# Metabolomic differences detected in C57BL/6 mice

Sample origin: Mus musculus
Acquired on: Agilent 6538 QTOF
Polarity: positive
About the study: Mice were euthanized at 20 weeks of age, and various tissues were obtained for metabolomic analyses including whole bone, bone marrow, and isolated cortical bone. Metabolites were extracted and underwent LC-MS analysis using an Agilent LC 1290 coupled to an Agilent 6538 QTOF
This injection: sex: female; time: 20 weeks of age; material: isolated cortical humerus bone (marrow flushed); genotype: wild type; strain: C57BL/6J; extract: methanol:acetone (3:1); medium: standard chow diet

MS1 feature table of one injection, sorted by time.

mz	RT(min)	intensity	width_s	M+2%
215.119	12.10	1.6e3	20	-
240.839	12.10	1.3e3	38	-
353.263	12.12	2.3e3	59	-
241.877	12.12	1.4e3	11	-
116.102	12.12	1.0e3	27	-
116.928	12.15	1.5e3	40	-
200.852	12.15	1.4e3	44	-
179.904	12.15	1.0e3	34	-
288.918	12.17	1.7e3	89	-
546.100	12.17	1.6e3	5	-
197.910	12.17	1.6e3	38	-
204.889	12.17	1.5e3	10	-
141.953	12.19	3.1e3	61	-
177.955	12.19	1.1e3	44	-
318.871	12.19	1.1e3	12	-
250.174	12.19	1.0e3	61	-
134.891	12.21	2.8e3	8	-
166.128	12.21	2.2e3	29	-
132.063	12.21	1.2e3	18	-
546.295	12.21	1.0e3	10	-
110.067	12.24	1.5e3	57	-
204.884	12.26	1.9e3	72	-
285.276	12.26	1.8e3	29	-
198.121	12.28	1.0e3	25	-
305.148	12.33	2.5e3	18	-
262.918	12.40	1.6e3	121	-
241.882	12.42	1.3e3	15	-
109.099	12.44	1.4e3	26	-
381.291	12.44	1.3e3	53	-
244.915	12.44	1.1e3	12	-
1243.956	12.46	1.4e3	48	-
128.948	12.46	1.2e3	20	-
114.914	12.49	2.6e3	20	-
130.155	12.51	1.9e3	7	-
241.877	12.51	1.4e3	45	-
139.104	12.53	1.5e3	29	-
572.508	12.58	1.7e3	12	-
193.928	12.58	1.4e3	8	-
143.991	12.62	2.5e3	10	-
126.961	12.65	2.2e3	38	-
193.159	12.65	1.1e3	19	-
267.113	12.67	1.3e3	8	-
102.053	12.69	2.0e3	12	-
581.514	12.71	2.1e3	10	-
148.110	12.71	1.7e3	29	-
158.976	12.71	1.2e3	12	-
243.936	12.71	1.1e3	12	-
143.995	12.74	2.6e3	57	-
114.955	12.76	1.8e3	7	-
285.271	12.76	1.7e3	7	-
178.884	12.76	1.1e3	18	-
132.063	12.76	1.0e3	26	-
324.886	12.78	1.6e3	30	-
172.089	12.78	1.3e3	16	-
220.880	12.80	2.1e3	23	-
244.915	12.83	1.3e3	29	-
144.923	12.83	1.1e3	8	-
141.953	12.85	2.3e3	19	-
590.116	12.85	1.5e3	10	-
193.923	12.85	1.4e3	8	-
221.874	12.85	1.3e3	12	-
146.077	12.85	1.2e3	25	-
213.881	12.87	1.2e3	7	-
160.176	12.90	1.9e3	18	-
200.852	12.90	1.3e3	23	-
590.725	12.90	1.1e3	10	-
599.327	12.96	1.2e3	7	-
110.067	12.96	1.2e3	38	-
158.070	12.96	1.0e3	14	-
132.899	12.99	1.4e3	76	-
158.972	13.01	1.6e3	19	-
267.119	13.01	1.4e3	8	-
157.886	13.01	1.2e3	33	-
238.863	13.01	1.1e3	44	-
149.021	13.01	1.0e3	8	-
109.099	13.03	1.3e3	18	-
201.883	13.05	1.0e3	15	-
269.129	13.05	1.0e3	31	-
285.271	13.08	1.8e3	14	-
217.103	13.10	4.4e3	86	-
607.734	13.10	1.2e3	11	-
237.869	13.10	1.1e3	29	-
161.101	13.12	1.3e3	33	-
243.936	13.12	1.1e3	29	-
218.910	13.12	1.0e3	15	-
114.955	13.15	2.6e3	11	-
166.133	13.15	1.7e3	20	-
319.219	13.15	1.3e3	30	-
111.943	13.17	1.9e3	12	-
102.053	13.17	1.8e3	34	-
305.148	13.17	1.8e3	15	-
197.915	13.17	1.2e3	11	-
141.957	13.21	1.7e3	10	-
256.255	13.21	1.1e3	15	-
239.234	13.24	1.3e3	50	-
222.895	13.26	1.0e3	20	-
114.088	13.28	1.7e3	26	-
615.742	13.28	1.4e3	8	-
137.958	13.30	2.2e3	11	-
114.914	13.30	1.9e3	15	-
294.896	13.30	1.1e3	26	-
179.904	13.30	1.0e3	29	-
267.261	13.33	1.0e3	15	-
625.541	13.35	1.7e3	11	-
105.068	13.35	1.3e3	50	-
299.886	13.35	1.1e3	14	-
244.910	13.37	1.6e3	12	-
102.127	13.37	1.5e3	33	-
625.741	13.37	1.5e3	11	-
267.113	13.37	1.4e3	18	-
107.006	13.37	1.3e3	14	-
109.099	13.37	1.1e3	31	-
213.886	13.40	1.4e3	35	-
324.886	13.40	1.4e3	23	-
220.880	13.46	1.4e3	14	-
221.874	13.46	1.1e3	29	-
215.119	13.49	2.1e3	15	-
250.174	13.49	1.1e3	27	-
144.990	13.51	1.0e3	18	-
213.881	13.53	1.3e3	10	-
267.113	13.55	1.4e3	11	-
137.102	13.58	3.2e3	15	-
110.067	13.58	1.3e3	18	-
197.910	13.58	1.2e3	15	-
291.187	13.58	1.0e3	10	-
177.955	13.60	1.2e3	25	-
126.961	13.62	2.0e3	15	-
114.914	13.62	1.8e3	15	-
305.154	13.62	1.7e3	41	-
301.134	13.62	1.7e3	50	-
213.886	13.62	1.2e3	12	-
139.002	13.64	1.2e3	10	-
111.940	13.67	2.0e3	56	-
296.882	13.69	1.0e3	34	-
120.078	13.74	1.2e3	60	-
175.118	13.76	1.5e3	30	-
250.174	13.76	1.1e3	25	-
120.968	13.78	2.0e3	8	-
148.110	13.78	1.8e3	49	-
267.261	13.78	1.1e3	15	-
123.962	13.80	2.4e3	12	-
160.176	13.80	1.4e3	46	-
221.874	13.80	1.1e3	15	-
240.953	13.85	1.4e3	37	-
226.152	13.85	1.1e3	37	-
137.106	13.87	2.7e3	16	-
143.995	13.89	2.7e3	59	-
285.276	13.89	2.1e3	56	-
174.143	13.94	2.1e3	16	-
297.164	13.94	1.5e3	41	-
138.994	13.94	1.5e3	15	-
121.968	13.94	1.0e3	14	-
414.266	13.96	1.0e3	14	-
123.962	14.01	2.1e3	8	-
102.053	14.01	1.8e3	31	-
193.923	14.01	1.1e3	8	-
158.972	14.03	1.4e3	11	-
198.909	14.03	1.3e3	19	-
141.953	14.05	2.1e3	53	-
144.990	14.05	1.2e3	16	-
204.884	14.05	1.2e3	22	-
243.936	14.05	1.1e3	16	-
134.891	14.08	2.1e3	25	-
218.915	14.08	1.1e3	11	-
245.095	14.10	1.8e3	266	-
215.119	14.10	1.7e3	54	-
120.968	14.12	2.6e3	23	-
102.951	14.12	1.9e3	52	-
231.900	14.12	1.8e3	22	-
201.883	14.12	1.2e3	16	-
121.086	14.12	1.2e3	25	-
114.088	14.14	1.3e3	27	-
197.910	14.17	1.2e3	26	-
288.912	14.17	1.1e3	10	-
141.957	14.19	1.6e3	11	-
193.991	14.19	1.4e3	8	-
569.309	14.19	1.0e3	8	-
158.976	14.21	1.5e3	12	-
126.961	14.26	1.6e3	12	-
173.076	14.26	1.2e3	11	-
116.928	14.30	1.9e3	23	-
114.914	14.30	1.8e3	10	-
214.910	14.33	3.2e3	16	-
226.948	14.39	1.9e3	16	-
193.923	14.39	1.3e3	11	-
109.099	14.39	1.3e3	22	-
236.851	14.42	1.0e3	38	-
137.106	14.46	3.3e3	40	-
305.154	14.46	1.6e3	16	-
110.945	14.46	1.4e3	14	-
128.948	14.46	1.4e3	15	-
218.915	14.46	1.0e3	14	-
141.953	14.48	2.2e3	48	-
285.271	14.48	2.2e3	38	-
126.965	14.48	1.8e3	8	-
220.880	14.48	1.8e3	10	-
213.886	14.48	1.3e3	8	-
583.990	14.48	1.0e3	7	-
174.143	14.51	3.1e3	56	-
134.891	14.51	1.6e3	14	-
